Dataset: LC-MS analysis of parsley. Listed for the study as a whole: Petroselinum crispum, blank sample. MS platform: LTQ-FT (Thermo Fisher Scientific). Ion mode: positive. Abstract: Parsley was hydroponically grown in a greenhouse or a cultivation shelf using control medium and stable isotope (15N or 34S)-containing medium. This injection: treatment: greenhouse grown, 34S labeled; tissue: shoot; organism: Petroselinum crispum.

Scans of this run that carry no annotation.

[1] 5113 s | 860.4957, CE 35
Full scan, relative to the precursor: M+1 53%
- +++ over 50%: 501.3809 / 645.4445
- ++ 15 to 50%: 579.4409
- + up to 15%: 824.6539 / 483.3528 / 663.1743 / 807.0711 / 627.3043 / 519.3859 / 580.2215 / 842.7131 / 557.9137 / 836.9280 / 816.1211

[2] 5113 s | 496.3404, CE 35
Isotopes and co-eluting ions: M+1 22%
- +++ over 50%: 183.9861 / 478.3792

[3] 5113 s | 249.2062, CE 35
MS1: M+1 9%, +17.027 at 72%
- +++ over 50%: 172.9090
- ++ 15 to 50%: 230.9654
- + up to 15%: 116.9113 / 121.9436 / 174.9945 / 123.1044 / 105.0428 / 101.0692 / 221.1175 / 193.1833 / 189.2384

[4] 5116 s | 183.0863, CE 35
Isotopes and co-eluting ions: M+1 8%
- +++ over 50%: 164.9122 / 146.9366
- + up to 15%: 128.9198 / 110.9553 / 68.9075 / 141.8557 / 98.9833

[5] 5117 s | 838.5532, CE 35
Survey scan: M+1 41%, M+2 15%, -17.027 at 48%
- +++ over 50%: 313.3390 / 575.6215 / 541.3403
- ++ 15 to 50%: 337.3607 / 565.2618 / 803.3824
- + up to 15%: 330.9908 / 539.4949 / 540.5023 / 577.4625 / 467.0319 / 821.2523 / 593.3843 / 643.6679

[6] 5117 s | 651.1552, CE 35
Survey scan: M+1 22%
- +++ over 50%: 271.1444 / 519.1320
- + up to 15%: 565.1081 / 433.0839 / 475.2335

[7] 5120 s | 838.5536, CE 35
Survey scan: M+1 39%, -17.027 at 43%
- +++ over 50%: 313.3610 / 541.4102 / 575.6263
- ++ 15 to 50%: 337.4050 / 565.3460 / 803.4028
- + up to 15%: 574.9655 / 466.9589 / 331.1290 / 820.6647 / 821.5414 / 339.4062 / 764.1718 / 778.5866

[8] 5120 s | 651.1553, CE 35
- +++ over 50%: 271.1341 / 519.1252
- + up to 15%: 433.0453 / 565.0604 / 475.2379

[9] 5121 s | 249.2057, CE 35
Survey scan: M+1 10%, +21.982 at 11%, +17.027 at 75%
- +++ over 50%: 173.0408 / 121.9641
- ++ 15 to 50%: 104.9377 / 123.0547
- + up to 15%: 231.1896 / 106.0728 / 117.0305 / 175.0522 / 100.9224 / 203.1263 / 132.9610 / 206.9659 / 234.1052 / 221.0926

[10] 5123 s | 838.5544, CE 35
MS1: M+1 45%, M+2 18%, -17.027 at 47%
- +++ over 50%: 575.5160 / 313.3461 / 541.2004
- ++ 15 to 50%: 337.2311 / 565.2604
- + up to 15%: 803.5820 / 593.4404 / 676.5585 / 564.5987 / 610.3924 / 263.2220 / 821.5435 / 314.3158 / 828.9202

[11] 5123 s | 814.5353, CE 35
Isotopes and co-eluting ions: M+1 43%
- +++ over 50%: 313.3707 / 551.4047 / 541.4681
- ++ 15 to 50%: 652.2619 / 779.2818
- + up to 15%: 314.1569 / 796.4767 / 257.1401 / 505.0984 / 794.1794 / 600.4221 / 674.4603 / 455.3489 / 625.5507

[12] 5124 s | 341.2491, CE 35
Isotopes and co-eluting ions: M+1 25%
- +++ over 50%: 323.2324
- ++ 15 to 50%: 243.2153
- + up to 15%: 217.1452 / 231.1569 / 285.1310 / 247.2793 / 257.2583 / 150.9920 / 203.1400 / 149.1281 / 189.1411 / 191.1567 / 229.1968 / 135.0863

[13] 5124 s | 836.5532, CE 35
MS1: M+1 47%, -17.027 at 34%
- +++ over 50%: 313.3276 / 575.5488 / 539.3203
- ++ 15 to 50%: 337.3869 / 563.3840 / 801.5048
- + up to 15%: 818.7882 / 790.4662 / 593.5024 / 355.3346 / 465.3555 / 453.2156 / 681.4566 / 579.1962

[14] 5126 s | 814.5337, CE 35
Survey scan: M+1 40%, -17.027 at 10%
- +++ over 50%: 541.4794 / 551.3176 / 740.5418
- ++ 15 to 50%: 652.5113 / 796.1934 / 467.4857 / 797.3580 / 634.2938 / 716.4495 / 523.0543 / 437.3143 / 649.1978 / 571.1719 / 568.5833

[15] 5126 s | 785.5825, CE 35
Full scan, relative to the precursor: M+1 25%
- +++ over 50%: 644.7036 / 644.0485 / 623.4532
- ++ 15 to 50%: 605.7839 / 387.4761
- + up to 15%: 742.2625 / 388.3961 / 687.7093 / 525.4393 / 665.3040 / 339.1185 / 615.5409 / 515.3072 / 301.2800

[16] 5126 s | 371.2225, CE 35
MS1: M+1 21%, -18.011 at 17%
- +++ over 50%: 353.3242
- ++ 15 to 50%: 221.1862
- + up to 15%: 177.1128 / 355.0160 / 205.0311 / 132.9402 / 352.1482 / 164.9981 / 335.2134 / 325.2947 / 255.0414 / 362.3686 / 343.2377 / 273.0991

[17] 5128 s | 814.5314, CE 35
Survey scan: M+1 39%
- +++ over 50%: 541.2638 / 313.3260 / 551.6096
- ++ 15 to 50%: 796.3591 / 717.6209
- + up to 15%: 779.1788 / 652.2991 / 316.1450 / 685.2344 / 714.3785 / 453.2433 / 713.4410 / 782.2676 / 740.3460

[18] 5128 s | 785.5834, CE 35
- +++ over 50%: 644.5989
- ++ 15 to 50%: 623.5723
- + up to 15%: 622.7934 / 505.0500 / 767.5167 / 576.5048 / 618.4473 / 629.0776 / 556.9258 / 624.3145 / 522.9479 / 569.4327 / 667.0771 / 307.7888

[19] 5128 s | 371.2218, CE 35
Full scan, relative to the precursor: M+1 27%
- +++ over 50%: 353.2501
- ++ 15 to 50%: 352.2459
- + up to 15%: 177.0910 / 325.1185 / 148.9270 / 165.1541 / 355.0962 / 335.4061 / 297.2298 / 309.0581 / 205.0922 / 232.8320 / 255.2830 / 339.2607

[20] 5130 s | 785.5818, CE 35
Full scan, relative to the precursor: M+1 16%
- +++ over 50%: 644.5415
- ++ 15 to 50%: 623.4056
- + up to 15%: 767.7070 / 687.6617 / 739.0588 / 493.2945 / 234.9553 / 503.8041 / 504.5795 / 697.4318 / 255.1258 / 576.6221 / 569.3430 / 587.2871

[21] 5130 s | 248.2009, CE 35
- +++ over 50%: 121.9767
- ++ 15 to 50%: 104.9600

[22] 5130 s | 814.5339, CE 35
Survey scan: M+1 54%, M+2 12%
- +++ over 50%: 797.4875 / 542.1543
- ++ 15 to 50%: 552.4937 / 291.1771 / 758.4240 / 465.4373 / 507.4637 / 541.2897 / 733.8670 / 741.3534 / 313.3132 / 499.3221 / 435.3460 / 427.4488

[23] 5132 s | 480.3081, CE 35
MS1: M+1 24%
- +++ over 50%: 462.1773 / 339.3432
- + up to 15%: 419.4263 / 418.7822 / 403.9904

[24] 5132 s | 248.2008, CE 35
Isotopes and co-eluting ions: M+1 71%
- +++ over 50%: 121.9358
- ++ 15 to 50%: 104.9561

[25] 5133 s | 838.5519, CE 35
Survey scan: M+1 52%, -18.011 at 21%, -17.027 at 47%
- +++ over 50%: 313.2872 / 576.5479 / 542.2440 / 541.1594 / 804.4594 / 566.3510
- ++ 15 to 50%: 565.3849 / 337.3712 / 821.1085 / 468.0746
- + up to 15%: 822.4044 / 441.4237 / 384.8804 / 677.7118

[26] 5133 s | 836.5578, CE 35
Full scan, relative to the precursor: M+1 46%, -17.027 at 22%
- +++ over 50%: 313.3607 / 539.2778 / 575.5025
- ++ 15 to 50%: 337.3031 / 801.3714 / 563.3433
- + up to 15%: 331.0671 / 465.1483 / 783.1989 / 769.3178 / 654.5119 / 819.4162 / 674.3211 / 758.9980

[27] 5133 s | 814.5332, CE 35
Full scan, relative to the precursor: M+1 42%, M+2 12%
- +++ over 50%: 313.3557 / 797.1854
- ++ 15 to 50%: 552.7724 / 505.2310 / 653.4177 / 633.2947 / 551.3306 / 555.5007 / 761.8190 / 314.2464 / 511.5782 / 541.3177 / 780.2946 / 542.3315

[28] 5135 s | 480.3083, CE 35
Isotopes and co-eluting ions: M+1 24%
- +++ over 50%: 462.3357 / 339.3801
- + up to 15%: 419.0215

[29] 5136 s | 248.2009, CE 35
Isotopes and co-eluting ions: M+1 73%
- +++ over 50%: 121.9714
- ++ 15 to 50%: 104.9795

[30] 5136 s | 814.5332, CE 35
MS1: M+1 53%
- +++ over 50%: 797.7819 / 541.3601 / 542.3901 / 259.1200 / 684.9800
- ++ 15 to 50%: 772.4196 / 757.5906 / 301.3109 / 314.2945 / 806.4761 / 653.3408 / 552.2534 / 709.6723 / 622.6148

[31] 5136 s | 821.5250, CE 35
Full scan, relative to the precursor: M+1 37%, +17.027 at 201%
- +++ over 50%: 762.5159
- ++ 15 to 50%: 492.3717 / 493.2939 / 761.3730
- + up to 15%: 541.4521 / 803.3759 / 350.8856 / 638.2441 / 665.4246 / 691.3568 / 659.3917 / 308.7532 / 697.3822 / 667.0422

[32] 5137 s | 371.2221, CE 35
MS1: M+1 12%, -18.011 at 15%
- +++ over 50%: 353.2685
- ++ 15 to 50%: 133.1338
- + up to 15%: 325.1768 / 355.1355 / 271.2647 / 258.8720 / 254.9511 / 228.9534 / 320.3893 / 310.3831 / 209.0649 / 335.3250 / 327.0228 / 207.2621

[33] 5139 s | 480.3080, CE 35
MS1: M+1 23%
- +++ over 50%: 462.1675 / 339.3036
- + up to 15%: 419.1376

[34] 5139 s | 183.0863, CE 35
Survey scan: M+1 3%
- +++ over 50%: 164.9303 / 146.9636
- + up to 15%: 129.0275 / 68.9841 / 110.8932 / 141.8539 / 98.9785

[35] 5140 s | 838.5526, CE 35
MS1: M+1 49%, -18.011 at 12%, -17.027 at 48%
- +++ over 50%: 576.6411 / 313.2440 / 542.2552
- ++ 15 to 50%: 804.4640 / 575.8445 / 541.2837 / 338.2654 / 337.3391 / 822.1066
- + up to 15%: 566.4254 / 468.0389 / 539.3653 / 565.4800 / 332.0018

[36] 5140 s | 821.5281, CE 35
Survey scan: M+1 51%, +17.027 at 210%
- +++ over 50%: 762.3493
- ++ 15 to 50%: 541.3505 / 493.4832 / 571.3983 / 529.5054 / 570.4350
- + up to 15%: 492.4035 / 313.2905 / 803.4975 / 777.7189 / 705.3380 / 483.4340 / 659.5520 / 351.2352

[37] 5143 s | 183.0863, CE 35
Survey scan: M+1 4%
- +++ over 50%: 164.9703 / 146.9804
- + up to 15%: 128.9572 / 68.9768 / 110.9858 / 142.0142 / 98.9008

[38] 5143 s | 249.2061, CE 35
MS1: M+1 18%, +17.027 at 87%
- +++ over 50%: 121.9582
- ++ 15 to 50%: 104.9527 / 173.0343 / 123.0400 / 114.9645
- + up to 15%: 105.9905 / 231.0002 / 117.0445 / 175.0322 / 100.8863

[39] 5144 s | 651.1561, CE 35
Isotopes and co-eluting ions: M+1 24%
- +++ over 50%: 271.1353 / 519.0812
- + up to 15%: 433.1642 / 565.1611 / 475.0714 / 633.1961

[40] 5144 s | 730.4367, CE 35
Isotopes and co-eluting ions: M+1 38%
- +++ over 50%: 533.2924
- ++ 15 to 50%: 694.9124 / 515.5701 / 517.6324 / 677.6236
- + up to 15%: 589.7439 / 712.2562 / 713.3929 / 384.7618 / 322.7764 / 511.3182 / 293.1659 / 639.8226 / 656.5764

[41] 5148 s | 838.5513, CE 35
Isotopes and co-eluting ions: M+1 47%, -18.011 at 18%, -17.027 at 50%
- +++ over 50%: 313.2033 / 575.5732 / 541.2540 / 337.3112
- ++ 15 to 50%: 565.1354
- + up to 15%: 803.3979 / 593.2946 / 355.2933 / 467.3356 / 577.5497 / 676.5618 / 539.2997 / 820.9310 / 330.7661

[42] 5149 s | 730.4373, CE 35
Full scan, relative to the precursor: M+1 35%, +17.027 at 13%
- +++ over 50%: 533.2972
- ++ 15 to 50%: 695.3206 / 712.2622
- + up to 15%: 557.5607 / 605.6378 / 467.5078 / 515.2380 / 463.3046 / 307.2171 / 409.3677 / 632.4753 / 600.3665 / 499.5228 / 241.2675

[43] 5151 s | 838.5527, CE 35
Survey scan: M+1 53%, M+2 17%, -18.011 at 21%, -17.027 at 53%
- +++ over 50%: 313.2795 / 575.5250 / 541.2933
- ++ 15 to 50%: 337.2330 / 565.3155 / 803.3643
- + up to 15%: 821.2961 / 263.2909 / 577.6248 / 338.3263 / 676.4511 / 354.9721 / 540.0718 / 467.3716

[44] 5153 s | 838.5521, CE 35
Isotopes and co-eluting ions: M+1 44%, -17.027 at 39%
- +++ over 50%: 313.3341 / 541.3422 / 575.6890
- ++ 15 to 50%: 337.3563 / 565.3224 / 803.4860
- + up to 15%: 575.0850 / 467.3217 / 331.2174 / 577.7287 / 355.1040 / 540.6485 / 593.4822 / 821.4565

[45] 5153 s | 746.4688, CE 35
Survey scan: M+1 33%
- +++ over 50%: 499.5394 / 517.5040 / 604.6800 / 541.4078
- ++ 15 to 50%: 661.5342 / 605.6561 / 549.4417 / 643.4399 / 328.9143 / 588.3645 / 708.5875 / 470.3217 / 371.1229 / 473.4993

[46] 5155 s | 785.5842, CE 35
- +++ over 50%: 644.6754 / 623.3967
- ++ 15 to 50%: 644.0656 / 587.2547 / 590.5479
- + up to 15%: 522.8977 / 387.3867 / 541.1877 / 750.9427 / 755.9568 / 388.3495 / 549.2393 / 502.4075 / 753.0190

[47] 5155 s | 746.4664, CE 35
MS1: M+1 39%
- +++ over 50%: 517.3828
- ++ 15 to 50%: 499.4799 / 709.9745 / 728.0161 / 686.9551 / 728.7027 / 604.2478 / 371.4297 / 562.6509 / 582.8375 / 505.8944 / 661.3264 / 397.2338 / 669.2981

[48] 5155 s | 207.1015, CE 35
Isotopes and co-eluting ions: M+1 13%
- +++ over 50%: 176.0458
- ++ 15 to 50%: 191.9816
- + up to 15%: 177.1350 / 174.9985 / 179.0824 / 151.0166 / 189.0603 / 147.0590

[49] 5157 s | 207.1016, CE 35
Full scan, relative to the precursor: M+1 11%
- +++ over 50%: 176.1129
- ++ 15 to 50%: 191.9665 / 175.0372
- + up to 15%: 177.1525 / 179.0594 / 151.0642 / 147.1093 / 189.0960

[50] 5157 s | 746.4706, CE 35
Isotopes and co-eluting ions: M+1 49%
- +++ over 50%: 516.9348 / 517.6046 / 549.2329 / 392.9937 / 499.3687 / 728.6416 / 576.7808 / 605.7836
- ++ 15 to 50%: 604.6741 / 596.6171 / 699.9037 / 709.1876 / 296.3538 / 551.6642

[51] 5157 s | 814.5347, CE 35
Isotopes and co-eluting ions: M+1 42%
- +++ over 50%: 313.3876 / 551.4568 / 541.5131
- ++ 15 to 50%: 652.3807 / 796.5103
- + up to 15%: 552.6545 / 553.7810 / 314.2548 / 721.6105 / 531.8092 / 570.4700 / 540.2646 / 502.4713 / 501.5269

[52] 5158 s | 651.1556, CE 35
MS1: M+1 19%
- +++ over 50%: 271.0493 / 519.0784
- + up to 15%: 433.0040 / 475.1031 / 565.0566

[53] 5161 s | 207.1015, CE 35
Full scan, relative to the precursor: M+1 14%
- +++ over 50%: 176.0678
- + up to 15%: 191.9857 / 174.9907 / 177.0478 / 179.0979 / 151.0072 / 147.0445

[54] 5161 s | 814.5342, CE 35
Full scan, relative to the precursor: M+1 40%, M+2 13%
- +++ over 50%: 313.2580 / 541.4074 / 551.5063
- ++ 15 to 50%: 796.4677 / 714.3943 / 536.5631
- + up to 15%: 616.3396 / 747.8062 / 672.3193 / 779.3962 / 332.0473 / 505.3784 / 395.1766 / 698.7817

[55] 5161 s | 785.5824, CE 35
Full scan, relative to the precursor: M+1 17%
- +++ over 50%: 623.3881 / 644.4733
- ++ 15 to 50%: 643.8155 / 388.3262 / 622.2459
- + up to 15%: 293.2854 / 562.4457 / 742.6100 / 387.4544 / 283.1203 / 376.0085 / 391.1799 / 687.7503 / 767.4487

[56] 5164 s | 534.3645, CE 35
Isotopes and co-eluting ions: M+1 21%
- +++ over 50%: 516.4467
- ++ 15 to 50%: 184.1389 / 473.2722 / 355.3541 / 474.3312 / 290.2419
- + up to 15%: 432.0594 / 273.2673 / 261.0528 / 409.1252 / 297.3036 / 442.5233 / 490.8953 / 457.6834

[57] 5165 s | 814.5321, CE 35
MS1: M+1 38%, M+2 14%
- +++ over 50%: 313.2080 / 541.3138
- ++ 15 to 50%: 551.6593 / 796.8796 / 271.2576 / 682.3701 / 737.1514 / 467.2322 / 568.4914 / 489.5899
- + up to 15%: 327.1235 / 392.4097 / 478.0453 / 642.7158

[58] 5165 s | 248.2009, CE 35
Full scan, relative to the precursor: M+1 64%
- +++ over 50%: 121.9524
- ++ 15 to 50%: 104.9278

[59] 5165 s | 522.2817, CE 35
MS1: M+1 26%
- +++ over 50%: 337.3110
- + up to 15%: 504.2344

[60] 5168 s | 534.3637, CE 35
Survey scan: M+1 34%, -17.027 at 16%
- +++ over 50%: 516.4824
- ++ 15 to 50%: 473.3030 / 499.2696
- + up to 15%: 354.8696 / 464.9375 / 515.2686 / 474.4348 / 409.1558 / 517.3802 / 488.4281 / 519.2792 / 442.4360 / 454.5233 / 421.7305

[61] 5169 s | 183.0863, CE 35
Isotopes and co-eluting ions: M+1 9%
- +++ over 50%: 164.9050 / 146.9800
- + up to 15%: 129.0205 / 68.9301 / 141.8906 / 99.0263 / 111.0428 / 123.1143

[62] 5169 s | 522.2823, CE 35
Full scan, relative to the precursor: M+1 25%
- +++ over 50%: 337.2953
- + up to 15%: 504.1695

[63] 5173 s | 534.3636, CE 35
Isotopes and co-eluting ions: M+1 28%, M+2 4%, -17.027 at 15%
- +++ over 50%: 516.2787
- ++ 15 to 50%: 355.1844 / 296.3491 / 517.0641 / 314.9979 / 450.3044 / 237.2015 / 400.1511
- + up to 15%: 168.9793 / 244.9766 / 459.1849 / 507.5604 / 421.3045 / 311.2276

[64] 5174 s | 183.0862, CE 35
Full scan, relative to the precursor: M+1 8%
- +++ over 50%: 164.9506 / 146.9420
- + up to 15%: 128.9099 / 110.9597 / 68.9600 / 98.9784 / 122.9273 / 141.9215

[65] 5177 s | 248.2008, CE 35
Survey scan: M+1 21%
- +++ over 50%: 121.9427 / 123.0205 / 104.9972
- ++ 15 to 50%: 105.9637

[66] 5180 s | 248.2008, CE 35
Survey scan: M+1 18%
- +++ over 50%: 122.0149 / 122.9750
- ++ 15 to 50%: 104.8951 / 105.9527

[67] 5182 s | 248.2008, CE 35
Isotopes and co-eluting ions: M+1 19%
- +++ over 50%: 122.0007 / 123.0084
- ++ 15 to 50%: 104.9032 / 105.9186

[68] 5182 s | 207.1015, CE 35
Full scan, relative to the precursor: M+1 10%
- +++ over 50%: 176.0393
- ++ 15 to 50%: 192.0018
- + up to 15%: 177.0516 / 175.0144 / 178.9897 / 151.1053 / 147.0087 / 189.0674

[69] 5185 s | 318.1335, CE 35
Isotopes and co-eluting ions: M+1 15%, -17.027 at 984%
- +++ over 50%: 300.2028 / 301.0239
- ++ 15 to 50%: 242.9559 / 282.1833 / 299.3589 / 233.0510 / 273.2471 / 282.8805
- + up to 15%: 290.2780 / 221.0312 / 189.0745 / 274.2961 / 172.1913 / 154.8090

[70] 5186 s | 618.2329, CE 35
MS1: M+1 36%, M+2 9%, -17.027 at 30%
- +++ over 50%: 600.4013
- ++ 15 to 50%: 599.2654 / 467.9935 / 185.1298 / 536.6889 / 478.2580 / 580.8775 / 432.2908 / 317.1583 / 571.7310 / 360.6868 / 547.5856 / 583.0349 / 254.2787

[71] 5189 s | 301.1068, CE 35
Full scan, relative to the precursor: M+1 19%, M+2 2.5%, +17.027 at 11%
- +++ over 50%: 234.0471
- ++ 15 to 50%: 233.0201

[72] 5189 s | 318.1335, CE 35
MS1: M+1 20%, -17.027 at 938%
- +++ over 50%: 300.3166 / 233.1958
- ++ 15 to 50%: 258.2928 / 148.9915 / 239.8818 / 244.0697 / 222.7575 / 272.1351 / 198.1272
- + up to 15%: 135.1093 / 190.0281 / 300.9540 / 234.0030 / 184.0698

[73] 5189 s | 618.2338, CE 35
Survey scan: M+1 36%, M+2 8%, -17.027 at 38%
- +++ over 50%: 599.4525
- ++ 15 to 50%: 600.3714 / 581.5737 / 565.2722 / 355.6566
- + up to 15%: 582.5391 / 367.0911 / 549.6738 / 479.3639 / 263.2145 / 487.4536 / 238.8043 / 525.5877 / 359.8061

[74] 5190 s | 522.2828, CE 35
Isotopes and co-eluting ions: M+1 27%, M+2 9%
- +++ over 50%: 337.3740
- + up to 15%: 504.3231 / 503.6572

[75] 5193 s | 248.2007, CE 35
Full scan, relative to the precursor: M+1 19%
- +++ over 50%: 121.9935
- ++ 15 to 50%: 104.9543

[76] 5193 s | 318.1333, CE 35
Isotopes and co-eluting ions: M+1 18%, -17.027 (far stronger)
- +++ over 50%: 300.3013
- ++ 15 to 50%: 234.1962 / 297.7159
- + up to 15%: 191.1458 / 286.1507 / 309.9582 / 276.9013 / 299.3148 / 262.2560 / 248.1794 / 127.1317 / 175.0897 / 290.1673 / 269.0329

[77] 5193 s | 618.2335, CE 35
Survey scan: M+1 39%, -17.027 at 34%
- +++ over 50%: 600.3660 / 599.5513 / 527.9246 / 586.4827 / 573.7576 / 572.4109 / 183.9826 / 437.7921
- ++ 15 to 50%: 501.4498 / 397.4449 / 559.8235 / 311.3312 / 399.3683 / 565.0273

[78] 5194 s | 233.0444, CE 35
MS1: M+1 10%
- +++ over 50%: 172.9713 / 217.9970
- ++ 15 to 50%: 204.9524
- + up to 15%: 217.1624 / 189.0859

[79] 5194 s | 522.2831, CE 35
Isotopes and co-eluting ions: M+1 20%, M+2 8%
- +++ over 50%: 337.3718
- + up to 15%: 504.2342

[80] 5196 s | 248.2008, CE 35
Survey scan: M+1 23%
- +++ over 50%: 121.9244
- ++ 15 to 50%: 104.9542

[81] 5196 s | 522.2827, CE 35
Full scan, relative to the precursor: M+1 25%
- +++ over 50%: 337.3002
- ++ 15 to 50%: 504.2073

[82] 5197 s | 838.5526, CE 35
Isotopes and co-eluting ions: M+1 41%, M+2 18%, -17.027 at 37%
- +++ over 50%: 313.2676 / 575.5635 / 541.2236
- ++ 15 to 50%: 337.4026 / 565.2664
- + up to 15%: 803.4943 / 540.5033 / 339.1436 / 785.3503 / 821.5821 / 577.4515 / 466.9858 / 331.3063 / 313.9692

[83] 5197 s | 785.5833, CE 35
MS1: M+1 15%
- +++ over 50%: 644.3224
- ++ 15 to 50%: 623.1711
- + up to 15%: 387.3893 / 600.8685 / 742.5008 / 504.5762 / 725.0795 / 651.3623 / 767.4775 / 619.2900 / 751.2322 / 522.5637 / 705.6077 / 301.3505

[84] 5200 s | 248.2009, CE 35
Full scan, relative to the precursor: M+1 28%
- +++ over 50%: 121.9676
- ++ 15 to 50%: 104.9549

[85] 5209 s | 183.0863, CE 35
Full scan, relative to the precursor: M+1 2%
- +++ over 50%: 164.9716 / 147.0545
- + up to 15%: 128.9830 / 68.8908 / 98.9853 / 110.9375 / 141.9754

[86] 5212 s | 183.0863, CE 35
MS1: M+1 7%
- +++ over 50%: 164.9535 / 146.9730
- + up to 15%: 129.0148 / 68.9784 / 110.9765 / 141.9097 / 99.0121

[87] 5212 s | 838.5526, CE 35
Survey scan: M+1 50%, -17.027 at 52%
- +++ over 50%: 575.5285 / 541.4382 / 337.4102
- ++ 15 to 50%: 565.2988 / 540.7990 / 803.7358
- + up to 15%: 331.2038 / 821.1435 / 263.1165 / 564.5110 / 820.2485 / 805.9350 / 577.1295 / 803.0301

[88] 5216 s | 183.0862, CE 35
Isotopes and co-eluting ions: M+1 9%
- +++ over 50%: 164.9649 / 146.9758
- + up to 15%: 129.0096 / 68.9825 / 110.8899 / 98.9726 / 141.9722

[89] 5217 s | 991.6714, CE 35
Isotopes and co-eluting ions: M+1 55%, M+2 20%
- +++ over 50%: 496.3322
- ++ 15 to 50%: 478.4233
- + up to 15%: 599.2659 / 510.4083

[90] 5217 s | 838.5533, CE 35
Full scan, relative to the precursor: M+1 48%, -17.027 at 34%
- +++ over 50%: 313.3399 / 541.2324 / 575.6428 / 337.3705
- ++ 15 to 50%: 565.3044 / 803.5349
- + up to 15%: 564.4970 / 802.9053 / 577.6049 / 785.3989 / 574.9767 / 331.2317 / 576.9105 / 539.3448

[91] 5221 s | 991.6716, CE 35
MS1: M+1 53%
- +++ over 50%: 496.4248
- ++ 15 to 50%: 478.4017
- + up to 15%: 599.2693 / 510.3889
